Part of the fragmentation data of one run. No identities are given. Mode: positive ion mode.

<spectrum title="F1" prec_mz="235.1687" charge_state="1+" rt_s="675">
<mz>113.0134 118.1027 123.1045 139.1536 161.1741 163.1165 165.1084 179.0852 191.1922 192.9401 193.8941 200.1852 217.2147 218.0547 219.0526</mz>
<intensity>51 172 48 47 61 75 43 90 64 33 46 100 1000 25 24</intensity>
</spectrum>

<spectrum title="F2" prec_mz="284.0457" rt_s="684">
<mz>225.0090 242.0355 243.0195 244.0217 261.0298 284.0460</mz>
<intensity>368 35 1000 31 404 85</intensity>
</spectrum>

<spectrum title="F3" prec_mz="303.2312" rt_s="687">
<mz>95.1221 137.0643 172.1084 185.0735 187.1210 189.0770 197.1559 201.1808 233.1696 242.2053 243.0785 244.0464 245.0598 247.1611 260.2538 261.1635 262.1411 263.1770 267.2388 275.1238 279.0157 285.2137 294.6840</mz>
<intensity>30 70 22 42 22 52 48 38 84 54 182 74 22 50 20 150 116 74 344 31 22 1000 30</intensity>
</spectrum>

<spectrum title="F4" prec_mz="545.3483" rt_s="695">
<mz>270.9458 313.3079 344.3397 363.9874 405.7451 437.0888 438.3017 447.2034 472.7134 478.4313 479.2431 482.2631 482.8840 485.6620 488.2041 488.9532 495.0122 495.6751 499.4521 501.1971 503.2367 519.1916 527.2783 528.3628 537.4028</mz>
<intensity>25 27 33 56 24 22 26 62 42 337 115 65 123 42 1000 125 60 47 33 21 22 24 82 42 36</intensity>
</spectrum>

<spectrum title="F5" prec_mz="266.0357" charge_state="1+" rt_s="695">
<mz>97.0654 99.0835 140.8189 223.9777 224.9785 225.0086 243.0194 261.0308</mz>
<intensity>51 56 54 442 1000 357 906 290</intensity>
</spectrum>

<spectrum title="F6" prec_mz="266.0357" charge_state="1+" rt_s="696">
<mz>108.9880 110.1087 147.1124 155.1819 191.0269 207.2151 208.1823 223.9993 225.0080 230.1712 238.2889 242.2370 243.0483 247.2723 249.0137 253.1222 254.1688 258.9503 261.0505</mz>
<intensity>21 32 34 26 21 66 24 128 1000 27 46 61 892 127 23 38 27 74 154</intensity>
</spectrum>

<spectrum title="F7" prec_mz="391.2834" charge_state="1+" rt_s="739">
<mz>71.0559 112.9984 148.9281 167.0314 167.8724 249.0773 261.1601 279.1389 292.2381 294.2410 305.2549 331.2708 333.1919 341.2434 347.0613 349.2207 355.3210 362.3054 365.2715 367.8286 373.3802 380.3650 381.9990 382.8401</mz>
<intensity>99 240 1000 142 20 24 122 616 34 23 27 31 20 20 31 32 20 21 45 31 196 34 70 24</intensity>
</spectrum>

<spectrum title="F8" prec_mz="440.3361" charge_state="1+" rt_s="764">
<mz>95.1340 103.0258 107.0822 109.0984 121.0565 123.1092 135.0824 137.0497 144.0868 145.0488 149.1673 151.1402 157.1707 163.1671 164.9205 175.0845 181.1251 187.1680 191.2376 195.1913 209.1191 219.2294 223.1443 243.2436 251.0678 261.2880 279.3369 281.3185 293.2601 307.3665 311.2111 363.3452 380.2651 381.3707 419.4255 423.4667</mz>
<intensity>81 39 39 81 197 35 109 96 55 252 87 82 55 68 51 40 37 49 118 41 41 591 39 217 52 93 112 51 47 62 39 214 37 215 82 1000</intensity>
</spectrum>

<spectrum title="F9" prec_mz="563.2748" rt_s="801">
<mz>184.1031 210.1154 221.1974 279.2468 293.1842 301.2384 309.3528 322.9402 326.2135 361.9377 364.2923 384.9036 411.4254 457.5004 475.2800 476.4456 477.4328 487.4013 491.4610 492.7478 497.4545 502.3826 503.3609 504.2335 505.3575 509.4003 510.3315 518.5145 519.2802 525.9435 537.6480 541.0084 545.4474 546.3912 547.6960 555.9403</mz>
<intensity>89 60 97 64 79 116 98 96 68 98 93 69 161 62 122 72 62 90 133 344 270 121 137 199 318 362 153 237 198 105 104 345 1000 305 214 159</intensity>
</spectrum>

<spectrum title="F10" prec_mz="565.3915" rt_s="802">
<mz>457.5280 466.0097 497.5147 503.2151 504.2312</mz>
<intensity>34 422 126 1000 27</intensity>
</spectrum>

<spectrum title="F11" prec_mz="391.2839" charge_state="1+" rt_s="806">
<mz>70.9903 97.1216 113.1111 148.9393 166.9922 195.0862 209.0739 261.2007 275.0220 278.2432 279.1911 293.3138 303.2024 321.2037 335.1552 345.4171 347.1923 355.2361 365.1129 372.4294 373.3519</mz>
<intensity>79 21 230 874 138 36 25 122 21 32 1000 27 28 42 25 25 61 23 80 26 149</intensity>
</spectrum>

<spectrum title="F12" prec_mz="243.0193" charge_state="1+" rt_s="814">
<mz>58.9505 95.0464 110.0711 129.0581 145.0865 159.0660 183.0817 184.0988 185.1301 198.1140 200.1018 202.1050 207.1393 225.1779</mz>
<intensity>49 45 44 199 97 48 295 97 88 63 131 52 24 1000</intensity>
</spectrum>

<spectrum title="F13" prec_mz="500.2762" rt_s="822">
<mz>359.3099 377.1058 377.9709 391.6987 400.1316 400.7993 482.3351 483.4386 491.8313</mz>
<intensity>726 27 21 103 1000 219 80 20 28</intensity>
</spectrum>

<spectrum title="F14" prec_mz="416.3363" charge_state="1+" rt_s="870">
<mz>102.9620 144.0574 144.9703 153.1276 157.0801 163.2048 204.1479 219.2359 224.0701 225.1372 227.1471 237.2498 241.2085 255.2100 269.2069 283.1568 297.2503 327.3944 339.2662 340.4171 356.3492 357.3148 358.3446 371.2747 374.2784 380.2397 381.4304 399.4130 400.3023</mz>
<intensity>56 38 592 49 54 32 29 206 29 21 71 346 50 161 70 60 33 24 881 75 42 1000 136 48 23 27 34 94 20</intensity>
</spectrum>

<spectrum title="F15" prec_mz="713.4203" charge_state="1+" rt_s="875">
<mz>158.9883 165.9996 216.0516 298.1691 299.1666 367.2856 416.2951 459.2921 499.3360 500.3853 525.3587 538.3704 581.3951 582.5731</mz>
<intensity>58 26 787 729 26 25 111 40 1000 55 37 61 298 25</intensity>
</spectrum>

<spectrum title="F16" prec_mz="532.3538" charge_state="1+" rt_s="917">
<mz>319.1088 375.1718 431.2339 487.2969 532.3546</mz>
<intensity>38 1000 859 318 60</intensity>
</spectrum>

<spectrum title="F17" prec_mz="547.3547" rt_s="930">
<mz>104.1064 124.9996 133.0859 151.8694 180.0118 184.0729 185.0766 186.0775 187.0809 285.8829 312.7959 317.6765 478.3476 529.3307</mz>
<intensity>53 35 37 21 26 1000 502 480 125 25 23 23 21 28</intensity>
</spectrum>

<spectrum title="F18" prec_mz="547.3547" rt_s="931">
<mz>177.1336 184.0684 185.1398 186.1083 187.0975 225.1857 287.2384 309.2879 315.2452 345.7941 351.2962 389.3595 404.3993 407.3868 425.4494 432.6797 442.4002 448.0928 461.5200 465.7738 474.3107 475.5105 481.5035 487.2999 488.1678 492.4471 494.5197 505.3437 509.8587 516.3693 517.6749 525.0734 527.4920 529.4307 530.5500 537.8267</mz>
<intensity>65 333 327 378 52 31 25 52 21 57 34 23 36 52 51 30 24 52 33 24 35 39 22 442 37 69 23 1000 24 49 23 70 74 820 449 43</intensity>
</spectrum>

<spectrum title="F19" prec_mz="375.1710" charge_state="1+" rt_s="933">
<mz>126.8758 191.2082 255.3140 263.1995 298.1320 301.1818 315.2779 319.1733 331.2613 333.3867 340.3004 352.0580 357.3756 358.3072 365.9669</mz>
<intensity>23 22 25 58 30 22 77 1000 33 21 24 21 161 32 61</intensity>
</spectrum>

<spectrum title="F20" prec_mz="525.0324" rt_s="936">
<mz>102.0671 117.0907 124.0804 131.0700 133.0857 134.0892 146.0936 155.0988 168.1068 175.0960 177.1118 178.1154 199.1248 221.1379 265.1634 309.1910 464.2099 481.2306</mz>
<intensity>271 29 166 57 1000 40 75 114 33 47 463 22 93 116 28 23 25 39</intensity>
</spectrum>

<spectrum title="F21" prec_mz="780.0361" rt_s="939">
<mz>102.0671 113.0594 115.0748 117.0907 124.0803 131.0699 133.0856 134.0889 146.0936 155.0989 175.0960 177.1118 178.1150 221.1381</mz>
<intensity>230 38 22 59 119 68 1000 101 60 45 36 254 36 29</intensity>
</spectrum>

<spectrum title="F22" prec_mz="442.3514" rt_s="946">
<mz>95.0683 97.1032 102.0345 109.0408 111.0584 123.0939 125.1442 137.0924 139.1197 144.0452 144.9673 151.0968 165.1192 175.1458 204.1172 216.0400 217.1611 221.1787 239.2000 245.1855 263.2885 267.3298 270.2877 281.1878 299.2694 334.8861 335.9985 340.1727 340.8020 349.0648 349.8049 365.3288 383.3044 424.3759 425.4774 432.6657</mz>
<intensity>39 50 46 60 58 68 42 44 51 34 334 71 63 62 31 51 43 245 603 263 191 36 30 71 62 1000 90 38 70 935 192 86 476 74 39 30</intensity>
</spectrum>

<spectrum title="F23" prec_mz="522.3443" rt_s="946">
<mz>104.1067 184.0731 185.0768 186.0774 504.3352 522.3465</mz>
<intensity>31 1000 347 257 44 63</intensity>
</spectrum>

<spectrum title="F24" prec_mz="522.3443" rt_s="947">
<mz>183.9928 184.9882 185.9786 502.3767 504.3961</mz>
<intensity>798 342 243 39 1000</intensity>
</spectrum>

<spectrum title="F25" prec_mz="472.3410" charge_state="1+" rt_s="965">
<mz>105.0712 117.0860 119.0947 121.0058 131.0500 133.1164 135.0294 143.9773 147.1661 157.0295 159.0622 161.1072 163.1018 171.1424 173.1408 175.1712 183.1539 185.2389 187.1430 189.0541 199.0919 201.1669 211.1358 215.2545 223.0734 267.2126 269.2207 293.2513 311.3205 329.3279 405.3780 413.4838 437.3432 454.4660 455.3595 472.3481</mz>
<intensity>104 117 137 172 275 286 170 188 138 215 140 121 96 98 118 176 93 99 140 84 83 107 105 211 85 111 149 124 116 132 88 107 116 98 121 1000</intensity>
</spectrum>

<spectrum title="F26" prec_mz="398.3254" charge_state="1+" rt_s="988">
<mz>84.9567 153.0589 157.1323 213.1198 219.1700 227.0587 237.2310 241.1794 255.2256 269.1635 283.1888 297.2633 339.2787 380.4401</mz>
<intensity>106 35 44 22 141 36 266 71 135 157 128 56 1000 29</intensity>
</spectrum>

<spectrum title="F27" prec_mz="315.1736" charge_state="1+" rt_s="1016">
<mz>117.0068 121.0842 193.0768 195.1050 297.1786</mz>
<intensity>1000 27 132 44 108</intensity>
</spectrum>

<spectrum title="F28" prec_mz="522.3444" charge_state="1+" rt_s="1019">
<mz>104.1067 105.1099 184.0730 185.0767 186.0774 319.1939 504.3347 522.3455</mz>
<intensity>387 107 1000 375 261 23 94 159</intensity>
</spectrum>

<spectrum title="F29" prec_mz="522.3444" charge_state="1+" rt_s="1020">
<mz>184.0026 185.0844 186.0549 404.9856 413.1272 413.8912 421.7666 463.3153 502.3209 503.7557 504.4300</mz>
<intensity>225 72 60 29 120 35 35 56 37 29 1000</intensity>
</spectrum>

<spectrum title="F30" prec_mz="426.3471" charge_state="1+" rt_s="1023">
<mz>97.0813 111.0601 150.1072 156.9953 161.0840 165.1451 166.1046 175.0859 176.1878 180.1152 189.1810 190.1300 193.1236 194.2364 242.1504 245.2363 246.2199 247.2771 255.2336 256.1888 263.2519 264.3106 265.3030 267.2406 269.2436 270.2729 281.2392 282.1994 283.2047 284.2789 296.2183 297.3400 309.1901 310.2491 366.3069 367.3632</mz>
<intensity>152 146 158 262 171 176 216 191 154 183 161 301 168 174 197 531 1000 312 134 239 423 575 161 142 160 367 132 194 180 186 299 160 193 336 664 249</intensity>
</spectrum>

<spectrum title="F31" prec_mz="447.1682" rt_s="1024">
<mz>141.1428 159.0392 215.0805 223.1102 241.1169 243.1893 259.0369 271.2335 279.0956 289.2643 335.1435 387.2578 388.3071 391.1461 429.3901 430.3353 431.2777 438.1522</mz>
<intensity>25 40 96 77 51 48 55 187 156 81 1000 107 337 686 66 25 55 21</intensity>
</spectrum>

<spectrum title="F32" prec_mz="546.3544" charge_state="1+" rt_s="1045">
<mz>124.9410 184.0337 469.4853 474.7238 475.4088 528.4549 529.4479</mz>
<intensity>22 1000 22 183 53 782 137</intensity>
</spectrum>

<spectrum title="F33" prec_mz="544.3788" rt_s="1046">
<mz>102.0672 104.1067 117.0908 124.0804 131.0700 133.0857 146.0936 155.0988 175.0962 177.1119 184.0729 199.1250 221.1382 526.3284</mz>
<intensity>174 97 22 108 37 631 50 65 29 289 1000 47 78 48</intensity>
</spectrum>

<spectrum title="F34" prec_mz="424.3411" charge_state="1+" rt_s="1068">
<mz>97.1133 109.1382 111.0510 123.1056 133.0742 139.0432 144.1208 147.0624 149.1709 153.0168 157.0188 161.0568 163.1625 165.0884 167.1419 175.1395 179.1154 189.1139 193.1483 203.2005 207.2196 221.2313 227.1698 241.1375 245.2416 253.2057 255.1929 263.2507 267.2217 269.1727 281.2250 283.2949 295.2546 309.2943 323.2933 365.3652</mz>
<intensity>111 96 111 104 137 77 109 126 175 121 106 173 116 252 89 252 237 220 198 114 160 97 118 161 1000 123 282 723 139 405 218 262 277 268 81 421</intensity>
</spectrum>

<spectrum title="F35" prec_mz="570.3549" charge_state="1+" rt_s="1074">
<mz>184.0268 185.0681 315.3840 371.3865 503.3987 511.3872 548.0455 552.4212 553.5001</mz>
<intensity>1000 24 24 31 23 51 26 974 635</intensity>
</spectrum>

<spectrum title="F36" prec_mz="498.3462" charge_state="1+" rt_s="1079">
<mz>184.0208 185.0051 185.9958 412.5079 478.4420 480.4196 481.3970</mz>
<intensity>738 292 248 38 31 1000 42</intensity>
</spectrum>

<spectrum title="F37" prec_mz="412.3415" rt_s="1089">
<mz>102.9642 111.0782 130.0375 136.0127 149.0949 157.0314 194.8129 241.2329 251.3146 255.1329 269.2264 283.2906 297.2456 298.3524 301.2243 303.6703 312.0365 313.3434 319.2565 326.3271 329.2635 341.0455 350.3929 352.6885 353.4078 358.3690 362.8676 367.4194 368.3438 371.3081 382.7648 386.3007 391.0634 394.3188 395.2701 403.4796</mz>
<intensity>31 68 31 30 33 79 35 63 364 56 340 212 276 37 70 112 133 51 29 30 46 33 34 98 1000 37 43 30 30 56 38 29 51 265 417 109</intensity>
</spectrum>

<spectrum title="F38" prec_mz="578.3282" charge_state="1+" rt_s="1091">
<mz>184.0351 265.3114 268.1292 294.2459 322.1490 328.8606 364.3054 390.3949 437.4561 459.0058 462.3373 463.4716 475.2625 483.2264 484.5642 500.9535 502.8292 503.4402 504.5953 513.3306 513.9841 518.3594 519.3487 520.4570 526.4988 535.3601 536.4750 537.3375 540.3888 543.7551 549.6321 550.5935 556.1746 560.4158 561.4483 569.9415</mz>
<intensity>203 93 41 41 177 39 243 216 190 54 85 55 160 43 43 47 87 80 57 67 41 1000 238 48 49 349 117 53 40 55 55 47 60 467 122 290</intensity>
</spectrum>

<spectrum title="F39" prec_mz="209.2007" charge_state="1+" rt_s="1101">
<mz>100.0223 109.0806 121.1216 135.0580 137.0350 139.1119 149.1600 163.1957 166.1830 167.0983 168.0292 173.0232 177.0348 181.1626 182.2015 191.1562</mz>
<intensity>56 35 51 41 112 66 93 96 248 182 149 95 305 84 65 1000</intensity>
</spectrum>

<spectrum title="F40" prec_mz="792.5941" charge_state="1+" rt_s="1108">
<mz>90.0624 117.0910 133.0857 134.0887 135.0897 177.1127 184.0728 202.9919 264.1879 299.6913 301.8029 370.9021 457.4763 461.7299 494.1659 498.9864 641.5444 643.2261 694.9540 785.4203</mz>
<intensity>165 59 943 237 59 151 1000 54 68 68 63 64 53 62 65 61 66 53 69 71</intensity>
</spectrum>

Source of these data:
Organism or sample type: Papio anubis
MS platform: LTQ Orbitrap Velos (Thermo Scientific)
Material: fetal cardiac tissue
Study: MetaboLights MTBLS426 - GNPS Sexual dimorphism in the fetal cardiac response to maternal nutrient restriction.
